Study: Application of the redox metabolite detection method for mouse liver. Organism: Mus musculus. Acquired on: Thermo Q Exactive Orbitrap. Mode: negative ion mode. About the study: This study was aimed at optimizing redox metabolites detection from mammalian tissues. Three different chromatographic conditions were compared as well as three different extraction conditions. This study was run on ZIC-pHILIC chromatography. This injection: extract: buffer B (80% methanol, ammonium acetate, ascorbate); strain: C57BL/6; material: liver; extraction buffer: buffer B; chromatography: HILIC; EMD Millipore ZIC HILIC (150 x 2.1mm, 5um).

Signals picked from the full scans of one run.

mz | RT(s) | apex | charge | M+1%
722.518 | 115 | 2.3e4 | - | -
568.269 | 116 | 1.0e5 | - | -
269.212 | 116 | 4.5e4 | - | -
236.096 | 116 | 4.2e4 | - | -
271.207 | 116 | 3.8e4 | - | -
99.045 | 116 | 3.5e4 | - | -
237.186 | 116 | 3.5e4 | - | -
271.228 | 116 | 3.3e4 | - | -
337.215 | 116 | 2.8e4 | - | -
674.489 | 116 | 2.8e4 | - | -
381.232 | 116 | 2.7e4 | - | -
173.082 | 116 | 2.6e4 | - | -
365.198 | 116 | 2.4e4 | - | -
402.233 | 116 | 2.3e4 | - | -
295.265 | 116 | 2.2e4 | - | -
395.208 | 116 | 2.2e4 | - | -
393.192 | 117 | 8.7e4 | - | -
622.311 | 117 | 3.2e4 | - | -
794.559 | 118 | 1.1e5 | 1 | 44
248.080 | 118 | 3.4e4 | - | -
121.041 | 118 | 2.9e4 | - | -
299.259 | 118 | 2.8e4 | - | -
494.295 | 118 | 2.6e4 | - | -
251.165 | 118 | 2.5e4 | - | -
499.308 | 119 | 8.9e4 | 1 | 48
643.291 | 119 | 2.3e4 | 1 | 38
375.275 | 119 | 8.9e4 | 1 | 19
483.312 | 119 | 3.4e4 | - | -
237.150 | 119 | 3.2e4 | - | -
295.228 | 119 | 3.1e4 | - | -
223.170 | 119 | 3.1e4 | - | -
832.575 | 119 | 3.0e4 | - | -
130.993 | 119 | 2.8e4 | - | -
331.142 | 119 | 2.4e4 | - | -
394.196 | 119 | 2.2e4 | - | -
343.260 | 119 | 2.2e4 | - | -
239.060 | 120 | 1.8e5 | - | -
544.268 | 120 | 1.1e5 | 1 | 31
371.244 | 120 | 1.1e5 | 1 | 20
524.299 | 120 | 1.1e5 | 1 | 37
359.244 | 120 | 6.5e4 | 1 | 23
241.181 | 120 | 2.7e4 | - | -
223.028 | 121 | 1.2e5 | - | -
621.306 | 121 | 1.0e5 | - | -
485.328 | 121 | 4.7e4 | - | -
569.273 | 121 | 4.6e4 | - | -
612.391 | 121 | 4.2e4 | - | -
379.177 | 121 | 3.5e4 | - | -
357.265 | 121 | 3.5e4 | - | -
143.035 | 121 | 3.2e4 | - | -
197.155 | 121 | 3.1e4 | - | -
311.223 | 121 | 2.8e4 | - | -
331.192 | 121 | 2.7e4 | - | -
269.139 | 121 | 2.6e4 | - | -
251.096 | 121 | 2.6e4 | - | -
231.139 | 122 | 3.7e4 | - | -
610.375 | 122 | 2.9e4 | - | -
571.290 | 122 | 1.7e5 | 1 | 29
763.566 | 122 | 1.5e5 | 1 | 47
240.161 | 122 | 9.3e4 | - | -
269.176 | 122 | 9.3e4 | - | -
597.306 | 122 | 7.4e4 | 1 | 28
455.318 | 122 | 4.1e4 | - | -
485.291 | 122 | 3.7e4 | - | -
153.092 | 122 | 3.7e4 | - | -
179.108 | 122 | 3.6e4 | - | -
211.134 | 122 | 3.5e4 | - | -
607.346 | 122 | 3.3e4 | - | -
335.223 | 122 | 3.2e4 | - | -
225.150 | 122 | 3.2e4 | - | -
700.503 | 122 | 3.1e4 | - | -
374.201 | 122 | 2.7e4 | - | -
494.259 | 122 | 2.7e4 | - | -
634.375 | 122 | 2.6e4 | 1 | 31
207.012 | 122 | 2.5e4 | - | -
240.059 | 122 | 2.4e4 | - | -
542.325 | 122 | 2.4e4 | - | -
492.242 | 122 | 2.3e4 | - | -
111.020 | 122 | 2.2e4 | - | -
355.249 | 122 | 2.2e4 | - | -
180.034 | 122 | 2.2e4 | - | -
595.290 | 123 | 8.8e4 | 1 | 31
343.250 | 123 | 4.0e4 | - | -
506.325 | 123 | 2.5e4 | - | -
197.118 | 124 | 8.0e4 | - | -
226.145 | 124 | 7.7e4 | - | -
330.135 | 124 | 6.0e4 | 2 | 30
631.351 | 124 | 5.4e4 | 1 | 41
232.000 | 124 | 4.9e4 | - | -
183.139 | 124 | 4.8e4 | - | -
502.293 | 124 | 3.6e4 | - | -
93.001 | 124 | 3.4e4 | - | -
481.236 | 124 | 3.3e4 | - | -
514.266 | 124 | 3.2e4 | - | -
351.055 | 124 | 3.1e4 | - | -
389.255 | 124 | 3.1e4 | - | -
492.310 | 124 | 3.1e4 | - | -
232.993 | 124 | 3.0e4 | - | -
349.003 | 124 | 2.8e4 | - | -
608.358 | 124 | 2.5e4 | - | -
